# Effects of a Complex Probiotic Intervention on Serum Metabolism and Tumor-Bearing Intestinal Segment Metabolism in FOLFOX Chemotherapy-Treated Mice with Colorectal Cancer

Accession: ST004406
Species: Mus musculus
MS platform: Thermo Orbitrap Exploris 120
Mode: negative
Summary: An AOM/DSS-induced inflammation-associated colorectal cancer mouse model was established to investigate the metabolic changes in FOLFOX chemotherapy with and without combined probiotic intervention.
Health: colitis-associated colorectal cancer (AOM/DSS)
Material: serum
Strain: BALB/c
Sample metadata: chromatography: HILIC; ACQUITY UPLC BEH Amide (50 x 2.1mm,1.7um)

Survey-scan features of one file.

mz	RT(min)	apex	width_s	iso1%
97.040	0.69	2.6e5	11	-
343.102	0.69	2.4e5	3	-
117.928	0.69	1.9e5	5	-
187.133	0.70	1.3e6	5	-
185.017	0.70	9.6e5	7	-
247.133	0.70	8.6e5	4	-
155.001	0.70	7.5e5	31	-
290.061	0.70	7.3e5	4	-
415.178	0.70	4.7e5	3	-
425.180	0.70	4.2e5	3	-
403.159	0.70	3.7e5	5	-
99.008	0.71	1.5e6	14	-
255.159	0.71	1.1e6	8	-
215.013	0.71	9.7e5	13	-
375.252	0.71	7.4e5	5	-
172.957	0.71	7.1e5	7	-
553.299	0.71	4.8e5	4	-
232.923	0.71	4.2e5	3	-
902.543	0.71	2.9e5	21	-
337.235	0.71	2.9e5	5	-
250.967	0.71	2.6e5	5	-
161.081	0.71	1.7e5	7	-
453.174	0.73	4.7e5	11	33
151.060	0.73	4.3e5	3	-
191.072	0.73	3.8e5	3	-
309.118	0.73	2.4e5	5	-
267.071	0.73	2.2e5	14	-
277.073	0.73	1.9e5	5	-
148.040	0.73	1.4e5	8	-
132.867	0.73	1.4e5	12	-
91.055	0.74	7.4e5	5	-
313.091	0.74	6.0e5	4	-
172.035	0.74	5.2e5	4	-
135.044	0.74	4.5e5	5	-
753.454	0.74	3.7e5	12	49
778.533	0.74	3.7e5	7	-
114.936	0.74	1.9e5	10	-
767.469	0.74	1.4e5	10	-
180.033	0.75	8.9e5	11	-
97.004	0.75	4.5e5	4	-
183.015	0.75	4.5e5	5	-
315.082	0.75	3.8e5	3	-
972.603	0.75	2.8e5	3	-
791.471	0.75	2.2e5	12	-
143.034	0.75	1.0e5	5	-
537.287	0.76	1.2e6	4	28
834.581	0.76	4.1e5	10	-
215.041	0.76	2.6e5	3	-
249.061	0.76	1.7e5	7	-
325.038	0.76	1.5e5	3	-
751.439	0.77	7.9e5	14	54
868.564	0.77	7.7e5	9	52
871.581	0.77	4.0e5	10	-
127.001	0.77	3.9e5	11	-
875.615	0.77	3.5e5	11	34
765.456	0.77	3.0e5	12	-
281.138	0.77	2.9e5	5	-
777.455	0.77	2.8e5	26	-
355.284	0.77	2.5e5	3	-
926.563	0.77	2.4e5	7	88
858.579	0.77	2.2e5	8	-
93.841	0.77	2.1e5	11	-
887.559	0.77	1.9e5	17	-
823.573	0.77	1.8e5	15	-
850.599	0.77	1.7e5	9	-
833.568	0.77	1.5e5	8	-
389.289	0.77	1.4e5	25	-
930.559	0.77	1.3e5	7	70
942.542	0.77	1.2e5	3	-
904.527	0.77	1.1e5	7	-
93.953	0.77	1.0e5	6	-
87.005	0.78	9.0e5	7	-
211.133	0.78	7.2e5	5	-
240.035	0.79	9.0e5	27	-
315.216	0.79	5.6e5	5	-
162.982	0.79	1.6e5	27	-
446.201	0.79	1.2e5	4	-
169.011	0.80	1.8e6	18	-
218.045	0.80	1.4e6	14	14
896.597	0.80	6.8e5	11	58
483.271	0.80	5.6e5	18	-
954.558	0.80	3.8e5	5	49
207.059	0.80	3.0e5	4	-
982.594	0.80	2.7e5	7	-
395.169	0.80	2.2e5	15	-
835.584	0.80	2.1e5	10	-
397.013	0.80	2.1e5	5	-
956.576	0.80	2.0e5	7	76
970.533	0.80	1.9e5	9	-
137.035	0.80	1.9e5	4	-
471.221	0.80	1.8e5	5	-
133.050	0.80	1.7e5	9	-
383.206	0.80	1.7e5	7	-
235.045	0.80	1.6e5	12	-
929.544	0.80	1.2e5	4	-
921.601	0.80	1.0e5	7	-
285.184	0.80	9.6e4	5	-
867.547	0.80	9.3e4	8	-
874.610	0.81	9.3e5	10	-
870.578	0.81	6.3e5	9	-
892.562	0.81	2.8e5	10	60
445.294	0.81	2.5e5	3	-
171.051	0.81	1.3e5	5	-
787.537	0.81	1.1e5	9	-
96.956	0.81	1.1e5	8	-
234.961	0.81	1.0e5	3	-
280.066	0.82	1.8e6	11	12
239.091	0.82	7.9e5	5	-
278.050	0.82	2.9e5	10	-
363.072	0.82	2.2e5	15	-
93.034	0.82	1.9e5	6	-
386.080	0.82	1.9e5	4	-
153.055	0.82	1.5e5	3	-
231.076	0.82	1.4e5	24	-
221.081	0.82	1.4e5	4	-
789.570	0.82	1.2e5	7	-
443.314	0.82	1.2e5	3	-
859.584	0.82	1.2e5	5	-
175.940	0.82	1.0e5	7	-
824.578	0.82	9.7e4	7	-
279.008	0.82	8.5e4	5	-
341.268	0.84	1.9e6	3	21
369.227	0.84	1.8e6	6	22
255.046	0.84	9.0e5	25	-
171.985	0.84	6.9e5	9	-
577.372	0.84	3.3e5	17	-
375.182	0.84	3.2e5	4	-
417.138	0.84	3.0e5	4	-
157.050	0.84	2.7e5	9	-
432.222	0.84	2.5e5	6	-
321.136	0.84	2.3e5	6	-
144.967	0.84	1.9e5	8	-
473.201	0.84	1.8e5	4	-
165.019	0.84	1.6e5	13	-
327.107	0.84	1.4e5	3	-
319.957	0.84	1.4e5	5	-
86.998	0.84	1.4e5	5	-
344.959	0.84	1.2e5	5	-
313.200	0.84	1.2e5	5	-
253.055	0.84	1.1e5	9	-
265.074	0.84	1.1e5	7	-
170.014	0.84	1.0e5	11	-
360.933	0.84	1.0e5	5	-
591.460	0.84	9.8e4	5	-
212.980	0.85	1.5e6	9	9
339.252	0.85	1.4e6	3	-
146.965	0.85	1.2e6	9	-
367.211	0.85	1.1e6	9	26
112.015	0.85	7.5e5	4	-
359.188	0.85	7.1e5	3	-
335.221	0.85	6.7e5	7	27
353.232	0.85	6.0e5	6	-
244.997	0.85	5.5e5	18	-
195.086	0.85	4.8e5	4	-
184.985	0.85	4.4e5	19	-
135.066	0.85	3.1e5	5	-
187.046	0.85	2.7e5	3	-
155.020	0.85	2.5e5	3	-
254.014	0.85	2.2e5	21	-
143.071	0.85	2.2e5	4	-
229.019	0.85	1.5e5	16	-
377.159	0.85	1.5e5	15	-
295.066	0.85	1.3e5	6	-
537.122	0.85	1.3e5	3	-
537.413	0.85	1.1e5	8	-
223.081	0.85	1.0e5	3	-
417.001	0.85	1.0e5	4	-
173.117	0.86	1.3e6	3	-
174.055	0.86	8.0e5	3	-
170.996	0.86	7.4e5	7	-
200.128	0.86	6.8e5	16	-
272.991	0.86	4.7e5	9	-
595.491	0.86	2.3e5	4	-
430.206	0.86	2.0e5	13	-
322.977	0.86	2.0e5	7	-
432.975	0.86	1.7e5	5	-
253.030	0.86	1.4e5	13	-
250.055	0.86	1.3e5	7	-
291.962	0.86	1.1e5	5	-
257.175	0.87	1.5e6	3	19
325.237	0.87	7.6e5	3	-
329.232	0.87	4.4e5	6	-
300.986	0.87	3.8e5	9	-
899.680	0.87	3.6e5	11	63
227.091	0.87	3.5e5	3	-
307.003	0.87	3.5e5	8	-
327.253	0.87	3.2e5	3	-
187.959	0.87	2.8e5	8	-
489.356	0.87	1.5e5	5	-
285.009	0.87	1.5e5	6	-
920.597	0.87	1.4e5	10	-
261.024	0.87	1.1e5	9	-
134.865	0.87	1.0e5	6	-
111.019	0.87	9.9e4	3	-
792.474	0.87	9.7e4	9	-
874.662	0.87	9.4e4	5	-
389.107	0.88	6.3e5	4	-
570.344	0.88	2.7e5	3	-
861.544	0.88	2.1e5	21	-
328.042	0.88	1.6e5	7	-
